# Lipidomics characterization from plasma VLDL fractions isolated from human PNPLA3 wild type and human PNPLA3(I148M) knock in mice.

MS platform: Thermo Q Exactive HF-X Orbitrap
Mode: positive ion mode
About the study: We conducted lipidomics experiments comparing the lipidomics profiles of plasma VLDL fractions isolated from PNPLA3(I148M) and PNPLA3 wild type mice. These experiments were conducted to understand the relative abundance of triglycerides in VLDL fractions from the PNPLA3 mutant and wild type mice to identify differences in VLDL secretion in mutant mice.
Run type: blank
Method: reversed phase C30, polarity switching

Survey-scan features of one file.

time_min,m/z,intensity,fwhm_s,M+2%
24.54,333.188,4.1e5,314,-
24.57,438.228,2.6e5,191,-
24.59,202.144,2.3e5,135,-
24.60,343.173,2.1e6,531,-
24.60,228.196,2.0e6,714,-
24.60,215.125,5.3e5,1145,-
24.60,423.345,4.1e5,254,-
24.60,308.243,2.3e5,338,-
24.62,257.124,4.6e5,397,-
24.62,364.342,3.2e5,502,-
24.64,786.684,5.0e5,273,-
24.66,454.374,1.0e6,500,-
24.66,354.337,2.7e5,390,-
24.66,262.050,2.4e5,222,-
24.69,381.149,2.8e5,247,-
24.73,774.692,4.5e5,258,-
24.73,344.176,3.9e5,422,-
24.73,229.199,3.4e5,436,-
24.76,424.363,8.6e5,902,-
24.76,705.639,7.3e5,335,-
24.76,739.571,5.1e5,160,-
24.76,339.139,4.3e5,280,-
24.80,269.065,3.6e5,332,-
24.82,708.610,2.1e6,405,-
24.82,236.187,4.4e5,395,-
24.82,551.241,3.4e5,127,-
24.83,215.079,4.3e5,355,-
24.83,726.611,3.1e5,231,-
24.85,770.689,3.4e5,162,-
24.86,740.578,2.6e5,129,-
24.91,437.194,3.2e5,45,-
24.91,201.160,2.8e5,256,-
24.92,213.160,4.0e5,538,-
24.92,219.086,2.5e5,312,-
24.95,350.298,3.2e5,239,-
24.95,313.117,2.6e5,233,-
24.97,746.660,2.4e5,21,-
24.98,231.109,3.4e6,639,-
24.98,340.332,2.3e5,76,-
25.04,684.612,3.0e5,217,-
25.05,322.295,2.2e6,1012,-
25.10,724.605,5.6e6,356,-
25.10,237.096,5.4e5,318,-
25.10,421.352,2.6e5,20,-
25.15,341.112,2.5e5,262,-
25.17,259.140,2.9e5,493,-
25.21,227.114,7.5e5,453,-
25.23,226.180,6.1e5,411,-
25.24,343.224,3.2e5,92,-
25.24,457.277,2.9e5,87,-
25.26,356.285,3.1e5,39,-
25.27,270.142,2.6e5,94,-
25.29,303.117,1.5e6,307,-
25.29,205.130,1.4e6,347,-
25.29,281.135,5.2e5,288,-
25.30,225.096,5.4e6,231,-
25.30,327.250,3.4e6,492,-
25.30,202.130,1.5e6,277,-
25.30,206.104,1.2e6,11,-
25.30,355.282,1.1e6,486,-
25.30,341.266,5.0e5,174,-
25.30,214.130,4.8e5,34,-
25.30,248.187,2.2e5,288,-
25.32,371.277,1.6e6,27,-
25.32,281.197,1.2e6,12,-
25.32,399.308,1.0e6,28,-
25.32,253.127,8.5e5,45,-
25.32,213.087,6.7e5,5,-
25.32,226.191,6.1e5,11,-
25.32,415.303,5.7e5,11,-
25.32,241.096,4.9e5,28,-
25.32,297.122,4.9e5,41,-
25.32,443.335,4.9e5,11,-
25.32,277.239,4.4e5,13,-
25.32,385.293,4.1e5,11,-
25.32,248.045,2.9e5,139,-
25.32,276.157,2.9e5,16,-
25.32,281.160,2.4e5,168,-
25.32,251.125,2.4e5,33,-
25.32,271.176,2.3e5,23,-
25.32,248.112,2.3e5,162,-
25.33,239.111,1.9e7,8,-
25.33,203.114,6.4e6,9,3
25.33,201.135,5.8e6,8,-
25.33,209.102,4.6e6,9,-
25.33,253.166,3.8e6,7,-
25.33,213.135,2.4e6,7,-
25.33,273.167,1.5e6,8,-
25.33,208.119,1.4e6,13,-
25.33,215.150,1.3e6,11,-
25.33,279.254,1.1e6,171,-
25.33,231.145,5.1e5,10,-
25.33,255.075,4.7e5,15,-
25.33,244.140,4.2e5,11,-
25.33,243.145,4.0e5,47,-
25.33,258.156,3.8e5,11,-
25.33,224.176,3.8e5,108,-
25.33,309.228,3.5e5,15,-
25.33,267.156,3.4e5,16,-
25.33,240.108,3.3e5,10,-
25.33,297.192,2.6e5,12,-
25.33,293.270,2.6e5,236,-
25.33,311.208,2.6e5,14,-
25.33,429.319,2.3e5,9,-
25.34,217.130,1.6e7,8,-
25.34,239.150,4.7e6,6,-
25.34,267.181,1.1e6,11,-
25.34,241.166,1.1e6,25,-
25.34,267.218,1.1e6,24,-
25.34,279.218,9.7e5,12,-
25.34,265.166,8.2e5,9,-
25.34,251.111,7.6e5,184,-
25.34,301.162,7.2e5,7,-
25.34,255.181,6.6e5,32,-
25.34,311.144,6.5e5,7,-
25.34,289.162,5.6e5,9,-
25.34,221.101,5.6e5,9,-
25.34,243.182,5.2e5,31,-
25.34,243.111,5.1e5,52,-
25.34,361.233,4.9e5,10,-
25.34,430.914,4.2e5,5,-
25.34,235.119,3.9e5,9,-
25.34,263.125,3.7e5,64,-
25.34,210.160,3.4e5,17,-
25.34,249.134,3.4e5,11,-
25.34,307.176,3.3e5,10,-
25.34,255.145,2.8e5,22,-
25.34,241.129,2.7e5,163,-
25.34,218.126,2.7e5,5,-
25.34,387.211,2.7e5,6,-
25.34,322.162,2.6e5,12,-
25.34,307.213,2.5e5,15,-
25.34,321.192,2.3e5,4,-
25.34,305.157,2.3e5,8,-
25.34,307.249,2.3e5,82,-
25.36,225.135,8.9e6,6,-
25.36,205.145,3.3e6,6,11
25.36,223.118,1.9e6,8,-
25.36,353.154,1.5e6,7,-
25.36,229.130,1.5e6,17,-
25.36,255.085,1.3e6,9,-
25.36,337.160,1.2e6,8,-
25.36,249.171,7.8e5,11,-
25.36,294.939,7.3e5,6,-
25.36,313.162,6.1e5,9,-
25.36,263.187,6.0e5,12,-
25.36,261.131,6.0e5,31,-
25.36,269.197,5.9e5,20,-
25.36,362.926,5.6e5,5,-
25.36,317.157,5.5e5,15,-
25.36,254.124,5.3e5,10,-
25.36,270.156,5.2e5,9,-
25.36,279.182,4.7e5,17,-
25.36,295.249,4.7e5,10,-
25.36,260.135,4.6e5,12,-
25.36,355.209,4.5e5,9,-
25.36,280.177,4.1e5,12,-
25.36,296.133,3.7e5,7,-
25.36,295.957,3.4e5,5,-
25.36,267.144,3.3e5,15,-
25.36,381.224,3.2e5,4,-
25.36,401.226,3.0e5,5,-
25.36,263.149,3.0e5,22,-
25.36,291.218,2.9e5,28,-
25.36,347.219,2.9e5,11,-
25.36,256.140,2.8e5,8,-
25.36,291.181,2.7e5,12,-
25.36,276.145,2.7e5,5,-
25.36,220.119,2.7e5,10,-
25.36,393.199,2.7e5,11,-
25.36,336.178,2.6e5,8,-
25.36,343.209,2.6e5,7,-
25.36,331.209,2.6e5,82,-
25.36,303.254,2.4e5,10,-
25.36,297.229,2.4e5,19,-
25.36,358.183,2.3e5,7,-
25.37,211.119,7.6e6,6,-
25.37,237.171,6.4e6,7,-
25.37,341.193,3.8e6,6,-
25.37,339.177,3.4e6,7,-
25.37,226.951,3.2e6,6,-
25.37,209.140,2.8e6,9,-
25.37,325.162,2.7e6,6,-
25.37,315.177,2.2e6,7,-
25.37,251.187,2.1e6,8,-
25.37,331.172,1.9e6,8,-
25.37,311.182,1.8e6,8,-
25.37,227.150,1.7e6,10,-
25.37,325.198,1.5e6,8,-
25.37,323.182,1.3e6,7,-
25.37,285.167,1.3e6,9,-
25.37,237.135,1.2e6,7,-
25.37,253.202,1.2e6,17,-
25.37,313.198,1.0e6,12,-
25.37,255.156,9.8e5,32,-
25.37,215.114,9.8e5,9,-
25.37,365.205,9.8e5,6,-
25.37,367.171,9.5e5,6,-
25.37,268.140,9.3e5,6,-
25.37,297.167,9.3e5,7,-
25.37,323.145,9.2e5,8,-
25.37,329.193,9.1e5,8,-
25.37,269.161,7.6e5,12,-
25.37,226.130,7.5e5,8,-
25.37,367.209,7.1e5,6,-
25.37,265.202,6.4e5,13,-
25.37,293.233,6.0e5,225,-
25.37,268.177,6.0e5,12,-
25.37,288.922,5.8e5,6,-
25.37,257.161,5.8e5,10,-
25.37,455.235,5.8e5,8,-
25.37,252.182,5.5e5,15,-
25.37,293.208,5.3e5,21,-
25.37,283.176,5.1e5,12,-
25.37,413.226,4.9e5,6,-
25.37,219.161,4.8e5,9,-
25.37,210.135,4.8e5,7,-
25.37,303.178,4.7e5,11,-
25.37,282.156,4.6e5,8,-
25.37,222.135,4.6e5,12,-
25.37,307.150,4.6e5,9,-
25.37,277.140,4.3e5,36,-
25.37,228.146,4.2e5,24,-
25.37,395.215,4.1e5,7,-
25.37,365.193,4.0e5,9,-
25.37,439.205,3.9e5,5,-
25.37,261.171,3.8e5,11,-
25.37,407.215,3.7e5,7,-
25.37,384.199,3.7e5,4,-
25.37,231.135,3.6e5,29,-
25.37,357.188,3.6e5,8,-
25.37,213.207,3.4e5,12,-
25.37,262.129,3.4e5,6,-
25.37,411.210,3.3e5,6,-
25.37,274.151,3.3e5,7,-
25.37,277.166,3.2e5,11,-
25.37,397.231,3.2e5,7,-
25.37,377.204,2.9e5,8,-
25.37,266.124,2.9e5,10,-
25.37,365.229,2.9e5,13,-
25.37,324.178,2.9e5,9,-
25.37,391.245,2.9e5,6,-
25.37,333.203,2.8e5,13,-
25.37,399.210,2.8e5,5,-
25.37,238.130,2.8e5,10,-
25.37,369.225,2.7e5,12,-
25.37,423.209,2.7e5,5,-
25.37,241.070,2.7e5,23,-
25.37,383.215,2.6e5,8,-
25.37,232.155,2.5e5,268,-
25.37,423.247,2.4e5,8,-
25.37,335.144,2.2e5,7,-
25.39,211.155,4.3e7,6,-
25.39,223.192,5.3e6,6,-
25.39,223.155,4.5e6,12,-
25.39,207.161,2.7e6,7,-
25.39,353.193,2.5e6,6,-
25.39,252.144,2.4e6,7,-
25.39,251.150,2.4e6,7,10
25.39,299.182,2.3e6,9,12
25.39,235.155,1.9e6,6,-
25.39,327.177,1.8e6,7,-
25.39,345.188,1.6e6,6,-
25.39,281.172,1.6e6,8,-
25.39,240.146,1.5e6,8,-
25.39,337.234,1.4e6,8,-
25.39,339.214,1.4e6,7,-
25.39,321.203,1.2e6,8,-
25.39,293.172,1.1e6,11,-
25.39,254.161,1.1e6,8,-
25.39,309.203,1.1e6,11,-
25.39,205.170,8.0e5,8,-
25.39,335.219,7.0e5,11,-
25.39,427.242,6.7e5,7,-
25.39,351.177,6.5e5,7,-
25.39,309.167,6.3e5,7,-
25.39,349.234,6.3e5,13,-
25.39,219.124,5.4e5,8,-
25.39,429.221,5.1e5,5,-
25.39,425.226,5.1e5,7,-
25.39,212.151,4.8e5,19,-
25.39,321.166,4.7e5,9,-
25.39,345.240,4.6e5,11,-
25.39,356.204,4.6e5,8,-
25.39,279.156,4.5e5,12,-
25.39,329.157,4.5e5,6,-
25.39,303.157,4.5e5,7,-
25.39,230.186,4.3e5,10,-
25.39,220.935,4.3e5,6,-
25.39,441.220,4.3e5,7,-
25.39,409.231,4.1e5,7,-
25.39,367.245,4.1e5,13,-
25.39,469.252,4.0e5,5,-
25.39,291.193,4.0e5,13,-
25.39,272.944,4.0e5,6,-
25.39,439.242,3.9e5,7,-
25.39,295.213,3.8e5,15,-
25.39,368.204,3.8e5,11,-
25.39,295.151,3.8e5,32,-
25.39,372.199,3.8e5,6,-
25.39,382.183,3.7e5,5,-
25.39,305.197,3.6e5,8,-
25.39,354.188,3.5e5,8,-
25.39,289.116,3.5e5,19,-
25.39,338.193,3.4e5,7,-
25.39,249.207,3.4e5,11,-
25.39,233.140,3.1e5,12,-
25.39,212.114,2.9e5,7,-
25.39,309.240,2.9e5,31,-
25.39,396.199,2.9e5,6,-
25.39,266.161,2.9e5,12,-
25.39,340.173,2.9e5,6,-
25.39,349.160,2.9e5,4,-
25.39,303.193,2.9e5,9,-
25.39,308.183,2.9e5,8,-
25.39,363.214,2.9e5,10,-
25.39,335.182,2.8e5,12,-
25.39,282.192,2.7e5,14,-
25.39,349.210,2.5e5,11,-
25.39,283.151,2.5e5,11,-
25.39,285.192,2.5e5,20,-
25.39,245.107,2.4e5,30,-
25.39,437.225,2.4e5,5,-
25.39,362.193,2.3e5,7,-
25.40,221.140,3.3e6,7,-
25.40,207.124,2.3e6,7,-
25.40,365.241,1.5e6,5,-
25.40,337.198,1.1e6,7,-
25.40,265.213,9.7e5,9,-
25.40,345.276,9.7e5,7,-
25.40,353.229,8.8e5,17,-
25.40,269.172,7.9e5,25,-
25.40,283.187,7.2e5,24,-
25.40,249.155,6.3e5,10,-
25.40,363.225,5.6e5,7,-
25.40,443.237,4.4e5,7,-
25.40,467.236,4.3e5,7,-
25.40,279.193,4.2e5,30,-
25.40,266.197,3.6e5,16,-
25.40,352.209,3.3e5,11,-
25.40,250.130,3.2e5,10,-
25.40,322.198,3.2e5,10,-
25.40,278.197,3.1e5,7,-
25.40,264.182,3.0e5,15,-
25.40,387.323,2.8e5,11,-
25.40,263.161,2.8e5,13,-
25.40,366.225,2.7e5,5,-
25.40,232.120,2.7e5,9,-
25.40,465.219,2.5e5,5,-
25.40,379.245,2.5e5,10,-
25.40,392.994,2.5e5,7,-
25.42,209.176,5.0e7,6,1
25.42,238.166,1.8e6,6,-
25.42,323.219,1.8e6,9,-
25.42,295.188,1.3e6,22,-
25.42,246.101,8.6e5,10,-
25.42,307.188,7.5e5,9,-
25.42,362.151,7.5e5,70,-
25.42,210.173,7.3e5,5,-
25.42,281.233,7.0e5,15,-
25.42,319.224,6.2e5,16,-
25.42,265.177,6.1e5,12,-
25.42,283.213,6.0e5,12,-
25.42,379.220,5.4e5,7,-
25.42,351.214,4.7e5,10,-
25.42,291.156,4.4e5,10,-
25.42,351.250,4.4e5,13,-
25.42,381.236,4.2e5,7,-
25.42,247.155,4.1e5,9,-
25.42,453.220,4.0e5,7,-
25.42,307.224,3.9e5,32,-
25.42,412.318,3.9e5,10,-
25.42,236.151,3.4e5,10,-
25.42,233.176,3.4e5,13,-
25.42,319.188,3.2e5,12,-
25.42,305.245,3.1e5,11,-
25.42,277.202,3.1e5,21,-
25.42,240.182,2.9e5,22,-
25.42,305.172,2.8e5,16,-
25.42,273.085,2.8e5,7,-
25.42,299.208,2.4e5,15,-
25.42,334.198,2.3e5,8,-
25.42,421.231,2.2e5,6,-
25.43,230.124,1.4e6,11,-
25.43,331.260,1.2e6,7,-
25.43,253.177,1.2e6,9,-
25.43,224.151,1.1e6,10,-
25.43,213.171,9.3e5,14,-
25.43,225.146,8.3e5,13,-
25.43,295.224,7.2e5,16,-
25.43,229.166,5.6e5,20,-
25.43,347.255,5.4e5,13,-
25.43,331.224,4.6e5,22,-
25.43,321.239,3.7e5,25,-
25.43,403.318,3.6e5,15,-
25.43,242.172,3.6e5,9,-
25.43,234.135,3.3e5,18,-
25.43,205.075,3.2e5,12,-
25.43,350.193,2.9e5,6,-
25.43,363.250,2.9e5,11,-
